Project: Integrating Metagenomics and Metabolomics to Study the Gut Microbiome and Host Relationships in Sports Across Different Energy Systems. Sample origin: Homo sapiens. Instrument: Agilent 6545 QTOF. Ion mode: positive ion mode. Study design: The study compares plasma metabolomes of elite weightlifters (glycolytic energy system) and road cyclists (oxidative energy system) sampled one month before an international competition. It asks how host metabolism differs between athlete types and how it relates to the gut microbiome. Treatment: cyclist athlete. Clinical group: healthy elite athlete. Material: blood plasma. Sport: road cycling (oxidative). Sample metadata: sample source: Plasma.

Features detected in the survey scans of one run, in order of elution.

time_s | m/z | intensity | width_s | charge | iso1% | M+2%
89 | 60.987 | 7.4e3 | 198 | - | - | -
90 | 160.085 | 7.2e3 | 28 | - | - | -
90 | 72.946 | 2.7e3 | 80 | - | - | -
92 | 87.924 | 1.5e3 | 7 | - | - | -
92 | 157.006 | 1.4e3 | 10 | - | - | -
92 | 165.055 | 1.3e3 | 15 | - | - | -
93 | 89.940 | 2.8e3 | 10 | - | - | -
94 | 55.935 | 2.9e3 | 61 | - | - | -
95 | 100.956 | 1.4e3 | 19 | - | - | -
98 | 220.118 | 2.3e3 | 6 | - | - | -
99 | 106.942 | 3.1e3 | 51 | - | - | -
99 | 137.082 | 2.0e3 | 7 | - | - | -
99 | 290.159 | 1.4e3 | 10 | - | - | -
100 | 163.062 | 3.3e3 | 7 | - | - | -
101 | 110.071 | 1.8e3 | 8 | - | - | -
101 | 86.937 | 1.2e3 | 15 | - | - | -
102 | 99.958 | 1.6e3 | 56 | - | - | -
104 | 384.116 | 1.6e3 | 9 | - | - | -
104 | 102.947 | 1.4e3 | 13 | - | - | -
104 | 101.940 | 1.4e3 | 15 | - | - | -
104 | 293.145 | 1.3e3 | 18 | - | - | -
105 | 170.080 | 2.0e3 | 8 | - | - | -
106 | 180.088 | 5.9e3 | 8 | - | - | -
106 | 185.104 | 2.7e3 | 7 | - | - | -
106 | 93.984 | 2.4e3 | 10 | - | - | -
106 | 73.938 | 1.4e3 | 19 | - | - | -
106 | 137.964 | 1.3e3 | 9 | - | - | -
110 | 116.973 | 1.2e3 | 59 | - | - | -
112 | 97.007 | 1.8e3 | 9 | - | - | -
112 | 173.081 | 1.4e3 | 7 | - | - | -
113 | 121.029 | 1.6e3 | 7 | - | - | -
114 | 156.974 | 1.4e3 | 27 | - | - | -
114 | 149.059 | 1.2e3 | 8 | - | - | -
115 | 79.006 | 1.2e3 | 46 | - | - | -
116 | 118.098 | 1.2e3 | 19 | - | - | -
118 | 143.118 | 2.3e3 | 5 | - | - | -
118 | 185.128 | 2.2e3 | 5 | - | - | -
119 | 98.060 | 6.3e3 | 7 | - | - | -
119 | 105.935 | 4.5e3 | 57 | - | - | -
120 | 125.108 | 1.9e3 | 7 | - | - | -
121 | 90.948 | 8.7e3 | 195 | - | - | -
121 | 232.154 | 5.1e3 | 6 | - | - | -
121 | 97.953 | 1.8e3 | 5 | - | - | -
124 | 72.954 | 2.5e3 | 494 | - | - | -
124 | 118.943 | 1.3e3 | 32 | - | - | -
125 | 73.945 | 6.2e3 | 107 | - | - | -
125 | 77.941 | 1.3e3 | 18 | - | - | -
127 | 71.929 | 4.5e3 | 100 | - | - | -
128 | 85.945 | 2.2e3 | 20 | - | - | -
128 | 197.067 | 1.7e3 | 6 | - | - | -
129 | 195.113 | 8.1e3 | 6 | 1 | 12 | -
129 | 161.039 | 2.3e3 | 3 | - | - | -
129 | 91.955 | 1.5e3 | 9 | - | - | -
132 | 117.935 | 1.6e3 | 16 | - | - | -
134 | 67.998 | 1.6e3 | 18 | - | - | -
137 | 98.961 | 2.5e3 | 59 | - | - | -
137 | 132.044 | 1.6e3 | 5 | - | - | -
137 | 136.048 | 1.5e3 | 7 | - | - | -
139 | 121.028 | 4.9e3 | 6 | - | - | -
139 | 124.072 | 4.6e3 | 6 | - | - | -
139 | 93.034 | 1.9e3 | 6 | - | - | -
139 | 959.965 | 1.4e3 | 39 | - | - | -
140 | 114.091 | 1.6e3 | 7 | - | - | -
140 | 184.076 | 1.4e3 | 4 | - | - | -
140 | 100.956 | 1.2e3 | 23 | - | - | -
141 | 142.061 | 3.7e3 | 5 | - | - | -
142 | 72.946 | 3.1e3 | 48 | - | - | -
144 | 75.945 | 2.3e3 | 7 | - | - | -
145 | 93.070 | 1.2e3 | 13 | - | - | -
146 | 136.062 | 1.4e3 | 8 | - | - | -
147 | 189.089 | 5.4e3 | 7 | - | - | -
147 | 145.097 | 1.8e3 | 5 | - | - | -
147 | 116.072 | 1.5e3 | 8 | - | - | -
147 | 243.053 | 1.2e3 | 7 | - | - | -
147 | 102.046 | 1.2e3 | 4 | - | - | -
148 | 103.055 | 6.5e3 | 4 | 1 | 11 | -
148 | 116.050 | 6.4e3 | 4 | - | - | -
148 | 127.054 | 5.5e3 | 4 | - | - | -
148 | 189.100 | 5.3e3 | 5 | - | - | -
148 | 463.106 | 4.1e3 | 4 | - | - | -
148 | 105.070 | 4.0e3 | 6 | - | - | -
148 | 550.100 | 3.8e3 | 5 | - | - | -
148 | 147.077 | 2.7e3 | 7 | - | - | -
148 | 158.084 | 2.5e3 | 6 | - | - | -
148 | 147.087 | 2.4e3 | 6 | - | - | -
148 | 77.039 | 2.3e3 | 5 | - | - | -
148 | 141.058 | 2.2e3 | 6 | - | - | -
148 | 637.234 | 1.9e3 | 4 | - | - | -
148 | 128.061 | 1.9e3 | 6 | - | - | -
148 | 140.049 | 1.9e3 | 5 | - | - | -
148 | 227.080 | 1.8e3 | 5 | - | - | -
148 | 160.110 | 1.8e3 | 8 | - | - | -
148 | 145.107 | 1.7e3 | 5 | - | - | -
148 | 754.188 | 1.6e3 | 5 | - | - | -
148 | 157.076 | 1.6e3 | 5 | - | - | -
148 | 128.050 | 1.5e3 | 7 | - | - | -
148 | 667.191 | 1.2e3 | 4 | - | - | -
148 | 75.974 | 1.2e3 | 14 | - | - | -
152 | 296.149 | 1.3e3 | 4 | - | - | -
153 | 71.940 | 2.9e3 | 49 | - | - | -
